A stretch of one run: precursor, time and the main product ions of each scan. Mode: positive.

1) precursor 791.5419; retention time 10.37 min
peak_list = [(86.0999, 2), (108.0856, 5), (117.0916, 2), (146.9823, 9), (175.1314, 3), (184.0737, 100), (185.0770, 9), (195.0039, 7), (597.4847, 6), (619.4728, 11), (620.4766, 5), (743.4617, 8), (744.4627, 6), (780.5557, 11), (781.5591, 7), (789.4655, 2)]

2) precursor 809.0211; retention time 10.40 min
peak_list = [(86.0973, 7), (135.1159, 5), (146.9829, 28), (184.0742, 100), (263.2336, 5), (363.9795, 5), (365.9834, 6), (441.2411, 8), (500.3149, 83), (501.3177, 26), (502.3299, 99), (503.3304, 21), (518.2219, 5), (519.2239, 5), (520.2363, 10), (521.2136, 4), (522.2267, 7), (556.2365, 4), (558.2467, 5), (597.4837, 29), (598.4941, 13), (599.4943, 8), (600.4904, 4), (620.4797, 7), (621.4715, 10), (622.4791, 18), (623.4370, 4), (623.4946, 4), (682.2257, 4), (746.4711, 19), (805.5491, 22), (806.5510, 7)]

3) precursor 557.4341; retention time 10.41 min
peak_list = [(161.0710, 11), (162.0592, 4), (171.0595, 3), (178.0524, 3), (189.0665, 23), (190.0687, 6), (207.0767, 87), (208.0802, 14), (539.4182, 3), (557.4326, 100)]

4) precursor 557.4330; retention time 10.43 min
peak_list = [(161.0706, 17), (162.0577, 3), (164.0358, 5), (189.0345, 2), (189.0661, 39), (190.0680, 4), (207.0308, 3), (207.0762, 85), (208.0793, 11), (539.4276, 8), (557.4333, 100)]

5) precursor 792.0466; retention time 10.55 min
peak_list = [(86.0968, 3), (125.0012, 3), (146.9816, 9), (184.0738, 100), (185.0727, 3), (186.0777, 2), (195.0053, 3), (597.4897, 3), (619.4691, 13), (620.4796, 3), (743.4661, 11), (744.4667, 3), (780.5528, 8), (781.5563, 5), (782.5564, 2)]

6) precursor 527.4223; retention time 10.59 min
peak_list = [(145.0808, 4), (148.0366, 4), (155.0595, 7), (156.0681, 4), (162.0584, 4), (173.0714, 28), (191.0810, 100), (192.0852, 14), (193.0969, 4), (527.4217, 40)]

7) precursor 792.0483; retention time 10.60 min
peak_list = [(117.0937, 3), (125.0009, 3), (146.9827, 8), (166.1282, 4), (175.1337, 3), (184.0736, 100), (185.0761, 5), (597.4902, 4), (619.4702, 10), (620.4695, 3), (743.4554, 8), (744.4633, 3), (780.5505, 16), (781.5656, 4), (788.6024, 4), (789.5207, 3), (789.5811, 3)]

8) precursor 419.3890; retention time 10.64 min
peak_list = [(71.0865, 4), (86.0941, 6), (125.0015, 8), (125.0591, 43), (126.0654, 5), (138.0679, 6), (154.9976, 4), (163.0176, 6), (174.9857, 4), (184.0742, 16), (189.0072, 8), (191.0080, 5), (419.3902, 100)]

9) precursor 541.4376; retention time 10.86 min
peak_list = [(145.0765, 3), (146.0600, 2), (148.0404, 4), (155.0605, 8), (156.0679, 6), (162.0557, 4), (163.0877, 2), (173.0714, 26), (174.0751, 3), (175.0865, 3), (176.0719, 3), (191.0819, 100), (192.0844, 11), (193.0961, 3), (541.4379, 43)]

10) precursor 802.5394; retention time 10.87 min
peak_list = [(146.9816, 47), (184.0747, 33), (519.2988, 5), (521.3095, 4), (523.3275, 5), (597.4883, 19), (598.4899, 10), (619.4734, 59), (620.4771, 35), (621.4832, 9), (661.4324, 3), (743.4687, 39), (744.4626, 23), (745.4623, 6), (799.4882, 21), (800.4865, 11), (802.5430, 100)]

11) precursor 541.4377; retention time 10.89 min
peak_list = [(145.0771, 3), (146.0596, 4), (148.0397, 4), (155.0608, 8), (156.0677, 6), (162.0547, 4), (173.0711, 34), (174.0755, 4), (175.0863, 4), (176.0732, 2), (191.0820, 100), (192.0844, 12), (193.0984, 3), (541.4371, 37)]

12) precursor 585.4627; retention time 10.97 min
peak_list = [(150.0535, 2), (161.0703, 8), (162.0550, 4), (164.0332, 2), (165.0657, 2), (189.0675, 12), (190.0683, 2), (192.0698, 2), (207.0767, 73), (208.0794, 12), (221.0945, 2), (558.0189, 2), (585.4641, 100)]

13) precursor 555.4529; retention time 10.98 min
peak_list = [(146.0608, 7), (148.0345, 5), (155.0643, 6), (156.0708, 6), (173.0708, 17), (175.0870, 23), (176.0716, 17), (191.0813, 100), (192.0872, 11), (193.0911, 4), (264.2668, 10), (282.2827, 13), (318.2958, 4), (525.4436, 5), (537.4469, 4), (538.5212, 12), (539.4666, 4), (555.4534, 54)]

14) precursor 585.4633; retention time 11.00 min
peak_list = [(133.0761, 2), (150.0551, 3), (152.0341, 2), (161.0714, 15), (162.0540, 3), (162.0723, 2), (165.0642, 2), (171.0554, 8), (178.0505, 2), (189.0662, 43), (190.0664, 5), (191.0808, 3), (207.0770, 66), (208.0779, 8), (221.0912, 5), (558.0219, 6), (567.4567, 7), (568.4613, 3), (585.4622, 100)]

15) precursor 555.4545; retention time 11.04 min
peak_list = [(155.0411, 3), (155.0600, 8), (160.0751, 48), (161.0773, 4), (162.0528, 3), (173.0714, 32), (174.0704, 3), (175.0853, 5), (176.0707, 8), (191.0828, 100), (192.0843, 11), (193.0974, 4), (264.2652, 5), (282.2776, 4), (300.2879, 3), (538.5292, 4), (555.4518, 43)]

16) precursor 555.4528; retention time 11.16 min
peak_list = [(145.0754, 4), (146.0626, 2), (148.0378, 4), (149.0712, 2), (155.0614, 8), (156.0666, 4), (162.0563, 3), (173.0714, 30), (174.0746, 4), (175.0878, 4), (191.0821, 100), (192.0859, 14), (193.0975, 3), (555.4534, 34)]

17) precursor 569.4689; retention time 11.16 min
peak_list = [(145.0751, 3), (146.0583, 3), (148.0382, 4), (155.0619, 6), (156.0694, 4), (162.0553, 4), (164.0701, 3), (173.0708, 27), (174.0757, 3), (175.0860, 16), (176.0719, 18), (177.0714, 3), (191.0814, 100), (192.0834, 11), (193.0971, 15), (282.2770, 3), (553.4692, 6), (569.4694, 54)]

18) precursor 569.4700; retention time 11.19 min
peak_list = [(146.0608, 2), (148.0392, 5), (149.0736, 2), (155.0623, 3), (156.0702, 3), (162.0545, 3), (164.0731, 3), (173.0724, 30), (174.0687, 3), (175.0873, 12), (176.0711, 17), (191.0822, 100), (192.0848, 12), (193.0937, 7), (282.2795, 4), (282.3162, 4), (301.2944, 2), (551.4579, 3), (553.4745, 4), (554.4663, 2), (569.4677, 56)]

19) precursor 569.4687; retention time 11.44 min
peak_list = [(145.0760, 2), (148.0403, 4), (155.0599, 6), (156.0673, 4), (162.0548, 4), (173.0716, 27), (174.0730, 3), (175.0856, 3), (176.0730, 3), (191.0818, 100), (192.0852, 12), (193.0945, 3), (569.4683, 49)]

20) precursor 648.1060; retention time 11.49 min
peak_list = [(647.4271, 15), (647.7511, 15), (648.1063, 84), (648.4404, 100), (648.5793, 5)]

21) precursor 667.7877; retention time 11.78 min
peak_list = [(438.2808, 4), (496.2726, 5), (510.5593, 5), (667.7858, 100)]

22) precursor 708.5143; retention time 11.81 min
peak_list = [(439.2041, 16), (440.2097, 3), (495.2676, 59), (496.2714, 23), (497.2669, 5), (551.3301, 89), (552.3349, 40), (553.3311, 7), (573.4968, 2), (607.3926, 100), (608.3970, 40), (609.3940, 8), (663.3417, 3), (663.4550, 94), (664.4597, 48), (665.4634, 8), (708.5038, 3)]

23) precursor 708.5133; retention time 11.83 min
peak_list = [(383.1392, 2), (439.2076, 13), (440.2127, 2), (495.2670, 64), (496.2707, 22), (497.2697, 3), (551.3300, 91), (552.3342, 44), (553.3388, 6), (607.2968, 2), (607.3929, 100), (608.3951, 51), (609.3944, 9), (663.4563, 85), (664.4581, 42), (665.4635, 9)]

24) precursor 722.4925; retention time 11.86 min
peak_list = [(439.2055, 4), (495.2676, 31), (496.2725, 12), (551.3299, 37), (552.3309, 14), (553.3333, 4), (607.3926, 40), (608.3962, 16), (609.4030, 2), (663.4550, 26), (664.4563, 13), (665.4608, 5), (685.4364, 100), (686.4397, 24)]

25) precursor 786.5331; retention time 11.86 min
peak_list = [(123.0903, 10), (124.0869, 100), (125.0829, 40), (126.0847, 3), (127.0850, 5), (184.0734, 16), (186.0781, 2), (195.0022, 14), (495.2675, 9), (496.2672, 4), (551.3301, 15), (552.3432, 5), (597.4894, 6), (607.3942, 13), (608.4017, 7), (663.4521, 14), (664.4555, 8), (784.4879, 3), (786.5278, 2)]

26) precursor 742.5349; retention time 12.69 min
peak_list = [(184.0380, 5), (184.0742, 100), (185.0783, 6), (263.2267, 5), (265.2554, 4), (306.2814, 4), (599.5012, 52), (600.5090, 38), (742.5320, 12)]

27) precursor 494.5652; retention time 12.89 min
peak_list = [(491.3031, 5), (494.5689, 100)]

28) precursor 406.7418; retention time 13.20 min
peak_list = [(86.0973, 41), (125.0001, 59), (131.0008, 14), (140.9832, 28), (143.0007, 15), (154.9962, 13), (157.0017, 14), (157.0135, 17), (163.0153, 94), (164.9952, 10), (167.0087, 11), (169.0150, 25), (174.9905, 24), (176.9823, 12), (181.0260, 15), (184.0740, 100), (184.9858, 12), (185.0085, 21), (189.0053, 50), (191.0033, 19), (191.0354, 11), (198.9981, 10), (199.0278, 10), (201.0081, 12), (213.0202, 10), (225.0414, 24), (239.0296, 11), (240.0990, 11), (319.1972, 26), (332.1536, 52), (333.1529, 40), (334.1637, 16), (335.1679, 12), (337.2062, 95), (338.2019, 14), (355.2153, 21)]

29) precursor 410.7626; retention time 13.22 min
peak_list = [(86.0967, 7), (124.9995, 9), (163.0162, 11), (180.9579, 3), (184.0730, 10), (198.9691, 3), (216.9790, 4), (319.1945, 17), (320.1978, 3), (335.1895, 4), (337.2052, 100), (338.2079, 20), (339.2126, 2), (355.2156, 15), (356.2188, 4)]

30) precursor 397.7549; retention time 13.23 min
peak_list = [(86.0969, 5), (115.9654, 5), (124.9997, 13), (133.9718, 3), (149.9871, 2), (163.0144, 16), (181.0230, 4), (184.0732, 10), (198.9686, 4), (240.0986, 2), (313.2070, 7), (317.1793, 59), (318.1824, 12), (319.1855, 3), (331.2146, 23), (332.2186, 4), (333.1624, 2), (335.1304, 2), (335.1897, 100), (336.1925, 20), (337.2012, 6), (349.2275, 2), (353.2015, 5)]

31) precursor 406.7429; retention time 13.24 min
peak_list = [(86.0960, 12), (109.1009, 3), (124.9985, 17), (140.9844, 4), (147.0003, 2), (154.9375, 2), (156.9936, 2), (157.0165, 2), (159.0071, 3), (163.0139, 20), (164.9991, 2), (167.0000, 3), (169.0143, 3), (174.9890, 6), (181.0253, 6), (184.0729, 21), (185.0031, 3), (189.0044, 7), (191.0043, 3), (203.0188, 3), (216.9792, 3), (225.0452, 4), (258.0409, 4), (279.0856, 3), (317.1820, 8), (319.1958, 19), (329.1268, 3), (331.1370, 6), (332.1497, 4), (333.1511, 14), (334.1495, 3), (335.1887, 15), (337.2052, 100), (338.2093, 12), (355.2147, 20), (356.2232, 4)]

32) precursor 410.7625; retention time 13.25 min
peak_list = [(86.0975, 9), (124.9997, 8), (137.0008, 2), (163.0151, 14), (180.9573, 2), (181.0259, 3), (184.0734, 6), (198.9685, 4), (216.9790, 5), (317.1797, 3), (319.1954, 18), (320.1992, 3), (335.1887, 3), (337.2055, 100), (338.2090, 21), (339.2100, 4), (341.2010, 3), (355.2160, 18), (356.2197, 4)]

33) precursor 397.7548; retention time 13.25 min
peak_list = [(86.0967, 10), (115.9627, 8), (116.9723, 2), (124.9994, 7), (133.9695, 6), (136.9979, 3), (163.0162, 16), (180.9578, 4), (181.0251, 6), (184.0735, 7), (198.9680, 2), (216.9760, 3), (226.9402, 2), (313.2068, 8), (314.2132, 3), (317.1789, 70), (318.1814, 15), (319.1892, 3), (331.2167, 16), (332.2152, 3), (333.1508, 3), (335.1890, 100), (336.1934, 20), (337.2028, 6), (349.2277, 3), (353.2014, 5)]

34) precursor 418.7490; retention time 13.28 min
peak_list = [(67.0592, 3), (81.0699, 3), (86.0973, 14), (95.0859, 6), (98.9852, 4), (123.1168, 4), (125.0011, 19), (137.0032, 3), (140.9955, 4), (149.1349, 3), (151.9871, 4), (155.0002, 3), (163.0172, 32), (164.9982, 3), (174.9905, 9), (181.0257, 6), (184.0744, 29), (189.0068, 4), (215.0533, 5), (237.0511, 4), (241.0521, 3), (250.9406, 3), (255.0690, 10), (256.0025, 8), (281.1027, 5), (283.1153, 3), (331.1332, 13), (333.1526, 38), (334.1584, 7), (335.1676, 100), (336.1699, 22), (337.1729, 5), (351.1634, 26), (352.1645, 6), (353.1755, 15), (354.1767, 5)]

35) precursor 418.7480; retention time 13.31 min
peak_list = [(86.0954, 14), (95.0834, 5), (124.9990, 17), (152.9991, 6), (155.0158, 6), (163.0160, 32), (165.0015, 6), (169.0170, 5), (179.0482, 6), (184.0739, 20), (189.0043, 5), (255.9969, 6), (281.0978, 5), (331.1432, 7), (333.1503, 35), (334.1553, 7), (335.1678, 100), (336.1684, 20), (337.1722, 5), (351.1585, 30), (353.1736, 23)]

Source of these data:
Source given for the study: food metagenome
Mass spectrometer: maXis
Preparation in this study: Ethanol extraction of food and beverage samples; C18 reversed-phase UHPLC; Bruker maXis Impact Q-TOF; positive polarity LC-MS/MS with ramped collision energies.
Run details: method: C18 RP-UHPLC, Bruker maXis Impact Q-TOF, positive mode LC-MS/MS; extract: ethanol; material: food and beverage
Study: Global Foodomics dataset 3500
Keywords: food
